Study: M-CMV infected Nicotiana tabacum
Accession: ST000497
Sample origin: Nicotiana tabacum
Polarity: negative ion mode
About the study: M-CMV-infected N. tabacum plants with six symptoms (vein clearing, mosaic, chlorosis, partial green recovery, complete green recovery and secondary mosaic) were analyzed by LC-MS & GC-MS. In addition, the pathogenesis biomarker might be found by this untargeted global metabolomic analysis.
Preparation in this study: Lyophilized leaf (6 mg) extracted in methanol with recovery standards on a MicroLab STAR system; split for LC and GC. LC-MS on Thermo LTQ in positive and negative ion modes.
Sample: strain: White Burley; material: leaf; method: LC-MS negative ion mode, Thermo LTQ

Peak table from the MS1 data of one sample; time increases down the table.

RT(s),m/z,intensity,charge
217,587.1,7.4e2,-
217,566.9,7.2e2,-
217,239.1,3.1e3,-
217,601.1,1.1e3,-
217,835.6,1.1e3,-
217,608.5,9.7e2,-
217,473.4,8.6e2,-
218,272.6,1.2e3,-
218,579.2,7.6e2,-
218,421.4,7.4e2,-
218,265.2,7.3e2,-
218,470.4,7.2e2,-
218,331.3,1.5e3,-
218,224.1,8.8e2,-
218,803.3,8.0e2,-
218,278.5,7.4e2,-
218,680.5,7.2e2,-
219,479.3,1.1e3,-
219,247.0,1.1e3,-
219,405.2,9.7e2,-
219,356.7,9.0e2,-
219,492.5,8.2e2,-
219,413.2,4.9e3,1
219,371.4,2.7e3,-
219,457.2,2.0e3,1
219,456.4,1.9e3,-
219,471.4,1.6e3,-
219,513.3,1.4e3,-
219,372.5,1.4e3,-
219,393.3,1.3e3,1
219,478.7,1.3e3,-
219,246.2,7.6e2,-
219,455.4,7.5e2,-
220,228.2,6.4e3,-
220,254.4,2.7e3,-
220,542.2,2.0e3,-
220,600.5,1.7e3,-
220,315.2,1.5e3,-
220,379.1,1.3e3,-
220,514.4,1.2e3,-
220,320.6,1.2e3,-
220,494.3,1.1e3,-
220,243.2,1.1e3,-
220,602.1,1.0e3,-
220,493.3,9.5e2,-
220,252.4,7.4e2,-
220,461.4,3.5e3,1
220,341.3,3.4e3,-
220,467.3,1.8e3,-
220,407.2,1.7e3,1
220,385.3,1.1e3,-
221,843.2,3.4e3,-
221,598.2,2.1e3,-
221,597.4,1.1e3,-
221,316.3,9.9e2,-
221,352.6,8.5e2,-
221,699.5,7.9e2,-
221,865.3,7.6e2,-
221,859.2,7.5e2,-
221,222.2,1.8e3,-
221,499.2,1.6e3,-
221,399.3,1.2e3,-
221,375.1,8.0e2,-
221,505.2,7.3e2,-
222,603.1,2.0e3,-
222,96.2,1.7e3,-
222,517.4,1.6e3,-
222,289.1,1.4e3,-
222,301.2,1.0e3,-
222,698.3,1.9e3,-
222,851.4,8.1e2,1
222,735.3,7.8e2,-
223,221.0,5.0e3,-
223,542.3,2.6e3,-
223,420.4,1.7e3,1
223,349.4,1.6e3,-
223,542.8,6.2e3,1
223,449.2,5.2e3,-
223,450.3,2.7e3,-
223,541.6,2.4e3,-
223,375.4,1.2e3,-
223,541.0,1.2e3,-
223,843.7,8.1e2,-
223,507.4,7.9e2,-
223,488.5,7.8e2,-
223,585.3,7.3e2,-
223,376.3,7.1e2,-
223,791.3,7.0e2,-
223,564.9,2.3e3,1
223,296.5,1.1e3,-
223,485.2,1.0e3,1
223,598.5,8.2e2,-
224,562.5,1.3e3,-
224,250.4,2.6e3,-
224,267.0,2.3e3,-
224,509.4,2.2e3,1
224,491.4,1.6e3,-
224,348.3,8.0e2,-
224,706.7,7.6e2,-
225,339.3,1.9e3,-
225,298.3,9.4e2,-
225,513.5,7.5e2,-
225,378.8,7.4e2,-
225,338.4,7.4e2,-
225,428.6,7.2e2,-
225,405.3,1.6e3,1
225,625.3,1.3e3,-
225,275.0,9.8e2,-
225,412.8,9.1e2,-
225,404.2,9.1e2,-
225,217.0,8.9e2,-
226,243.1,4.5e3,-
226,803.4,2.7e3,1
226,201.1,2.3e3,-
226,417.4,1.1e3,-
226,429.4,9.5e2,-
226,516.3,7.9e2,-
226,344.3,7.9e2,-
226,592.6,7.8e2,-
226,595.2,5.1e3,1
226,253.2,4.0e3,-
226,106.3,3.7e3,-
226,111.1,2.5e3,-
226,703.5,2.0e3,1
226,563.4,1.5e3,-
226,578.6,1.4e3,-
226,337.3,9.4e2,-
226,539.2,9.4e2,-
226,937.8,9.4e2,-
226,628.5,8.7e2,1
226,656.6,8.0e2,1
226,495.2,7.9e2,-
226,450.5,7.8e2,-
226,368.6,7.4e2,-
226,478.5,7.0e2,-
227,291.2,5.5e3,1
227,938.4,3.5e3,1
227,321.2,3.4e3,1
227,307.2,1.5e3,-
227,577.1,1.1e3,-
227,419.1,9.0e2,-
227,388.3,7.8e2,-
227,479.0,7.7e2,-
227,459.0,7.4e2,-
227,424.4,2.4e3,-
227,387.2,1.8e3,-
227,96.0,1.3e3,-
227,156.1,1.2e3,-
227,444.4,1.0e3,-
227,576.6,9.7e2,-
227,497.2,8.5e2,-
227,617.4,8.4e2,-
227,632.5,7.9e2,-
228,349.3,3.4e3,-
228,293.3,3.0e3,-
228,415.2,2.3e3,-
228,983.3,1.6e3,-
228,416.4,1.0e3,-
228,308.3,8.7e2,-
228,741.4,8.5e2,-
228,314.6,7.3e2,-
228,707.5,7.3e2,-
228,289.2,4.5e3,-
228,453.4,3.0e3,-
228,367.2,8.8e2,-
229,820.4,3.1e3,-
229,821.3,2.9e3,-
229,272.5,1.6e3,-
229,577.5,7.0e2,-
229,313.3,2.0e3,-
229,443.4,1.9e3,-
229,475.4,1.4e3,1
229,456.4,1.2e3,-
229,363.2,9.3e2,-
230,401.4,1.1e3,-
230,652.1,8.5e2,1
230,329.2,3.6e3,1
230,439.2,1.3e3,-
230,561.4,8.5e2,-
230,452.5,7.8e2,-
231,339.2,3.1e3,-
231,519.3,9.6e2,1
231,209.1,2.4e3,-
231,391.2,1.5e3,-
231,581.5,1.2e3,1
231,793.5,1.1e3,1
231,486.3,9.3e2,-
231,434.4,8.8e2,-
231,855.3,7.2e2,-
231,635.5,7.0e2,-
232,357.2,5.7e3,-
232,443.2,1.8e3,-
232,474.9,1.6e3,-
232,527.4,1.4e3,-
232,359.3,9.5e2,-
232,528.4,9.2e2,-
232,514.5,9.1e2,-
232,789.5,8.3e2,-
232,386.4,7.4e2,-
232,453.2,4.0e3,1
232,257.2,1.7e3,-
232,334.5,1.6e3,-
232,258.5,1.5e3,-
232,771.5,1.0e3,-
232,509.4,9.3e2,-
232,484.3,8.4e2,-
232,202.1,8.2e2,-
232,788.7,7.8e2,-
232,447.1,7.4e2,-
233,146.0,6.4e3,-
233,301.2,4.4e3,-
233,445.4,2.9e3,-
233,250.8,2.6e3,-
233,429.3,2.3e3,-
233,222.4,1.9e3,-
233,272.9,1.6e3,-
233,220.3,1.3e3,-
233,174.1,9.6e2,-
233,430.6,8.0e2,-
233,743.4,7.6e2,-
233,487.4,9.9e2,-
233,372.7,8.7e2,-
233,654.4,8.2e2,-
233,658.6,8.2e2,-
233,473.4,8.0e2,-
233,997.3,7.3e2,1
234,542.8,4.4e3,-
234,541.9,3.2e3,-
234,805.5,3.0e3,1
234,510.9,1.4e3,-
234,533.1,1.1e3,-
234,540.5,9.2e2,-
234,584.8,7.3e2,-
234,485.4,3.3e3,1
234,595.3,2.2e3,-
234,564.9,1.9e3,1
234,377.3,1.1e3,-
234,434.9,8.5e2,-
235,401.1,1.3e3,-
235,231.1,1.0e3,-
235,419.2,9.6e2,-
235,315.1,2.8e3,-
235,334.8,1.0e3,-
235,440.4,9.2e2,-
235,600.5,8.3e2,-
235,659.6,7.7e2,-
235,614.4,7.3e2,-
236,445.4,5.5e3,1
236,277.2,3.5e3,-
236,348.4,7.9e2,-
236,585.1,7.7e2,-
236,564.4,1.1e3,-
236,734.2,8.5e2,-
236,800.6,7.0e2,-
237,780.2,3.2e3,-
237,542.4,2.8e3,-
237,340.3,1.8e3,-
237,470.7,1.1e3,-
237,634.6,8.9e2,-
237,598.6,7.8e2,-
237,424.9,3.4e3,1
237,228.3,1.7e3,-
237,468.6,1.7e3,-
237,249.1,1.6e3,-
237,463.4,1.4e3,-
237,803.5,1.1e3,-
237,471.2,1.1e3,-
237,541.4,1.0e3,-
237,641.3,8.5e2,-
237,993.6,8.3e2,-
237,866.5,8.2e2,-
238,301.2,2.4e3,1
238,961.8,2.0e3,-
238,424.4,1.3e3,-
238,468.2,1.3e3,-
238,513.1,8.0e2,-
238,517.3,2.6e3,1
238,266.9,1.5e3,-
238,431.3,1.2e3,-
238,514.8,8.4e2,-
238,393.3,8.4e2,-
238,405.2,8.4e2,-
238,579.4,8.3e2,-
238,659.2,7.3e2,-
238,385.2,7.1e2,-
239,300.5,3.4e3,-
239,623.5,9.5e2,-
239,441.2,9.2e2,-
239,642.3,7.4e2,-
239,631.4,7.3e2,-
239,426.9,7.2e2,-
239,837.5,8.6e2,-
239,286.3,8.1e2,-
239,391.3,7.8e2,-
240,369.2,2.5e3,1
240,536.5,2.0e3,1
240,841.3,1.4e3,-
240,345.3,1.1e3,-
240,469.4,9.9e2,-
240,575.4,8.5e2,-
240,355.2,7.5e2,-
240,373.1,1.8e3,-
240,489.3,1.6e3,-
240,849.6,1.5e3,1
240,867.5,1.1e3,-
240,596.4,8.8e2,-
240,661.4,7.0e2,-
241,818.3,2.5e3,-
241,849.4,2.0e3,1
241,319.6,1.3e3,-
241,912.9,1.0e3,-
241,470.3,8.0e2,-
241,265.1,5.9e3,-
241,198.1,4.7e3,-
241,563.2,4.1e3,-
241,266.5,1.8e3,-
241,400.5,1.1e3,-
241,309.1,9.2e2,-
241,461.4,9.1e2,-
241,479.1,8.9e2,-
241,425.1,8.0e2,-
241,521.4,7.3e2,-
242,542.6,5.0e3,1
242,389.3,3.2e3,1
242,310.2,2.4e3,-
242,387.2,1.4e3,-
242,619.5,1.4e3,-
242,312.4,9.8e2,-
242,455.1,9.3e2,-
242,634.4,7.5e2,-
242,434.4,7.0e2,-
242,178.3,2.7e3,-
242,337.3,1.9e3,-
242,407.3,1.3e3,-
242,541.5,1.3e3,-
242,451.3,1.2e3,1
242,565.4,1.1e3,-
242,333.3,1.1e3,-
242,338.5,9.1e2,-
242,324.3,8.9e2,-
242,707.5,8.3e2,-
242,485.2,7.5e2,-
243,277.2,2.6e3,-
243,228.3,1.5e3,-
243,334.5,1.1e3,-
243,474.5,1.1e3,-
243,473.4,1.0e3,-
243,585.5,9.5e2,-
243,418.3,7.2e2,-
243,417.1,7.0e2,-
243,395.2,4.9e3,1
243,212.2,1.2e3,-
243,472.3,1.1e3,-
243,296.5,1.0e3,-
243,347.2,9.1e2,-
243,430.4,9.0e2,-
243,353.2,8.3e2,-
243,511.5,7.6e2,-
243,621.6,7.4e2,-
244,577.5,1.2e3,-
244,491.5,1.1e3,-
244,580.5,9.8e2,-
244,967.3,9.3e2,1
244,647.2,9.2e2,-
244,842.0,8.3e2,-
244,844.5,7.9e2,-
244,492.5,7.2e2,-
244,865.5,4.7e3,-
244,564.5,3.1e3,-
244,323.2,2.9e3,-
244,457.4,1.9e3,1
244,566.3,9.1e2,-
245,211.1,3.1e3,-
245,265.1,2.7e3,-
245,264.2,1.7e3,-
245,613.5,8.1e2,-
245,870.5,7.2e2,-
245,282.3,2.0e3,-
245,313.2,1.8e3,-
245,272.6,1.7e3,-
245,326.3,1.6e3,-
245,651.5,1.6e3,1
245,357.0,1.4e3,-
245,817.6,1.2e3,-
245,535.4,1.2e3,-
245,348.1,1.1e3,-
245,258.9,9.1e2,-
245,672.5,7.3e2,-
245,340.3,7.0e2,-
246,350.5,1.3e3,-
246,303.3,9.7e2,-
246,541.1,9.6e2,-
246,374.3,7.5e2,-
246,980.7,7.1e2,1
246,273.0,1.3e3,-
246,373.0,1.3e3,-
246,715.0,1.1e3,-
246,993.3,9.4e2,-
246,470.4,8.2e2,-
246,434.9,8.0e2,-
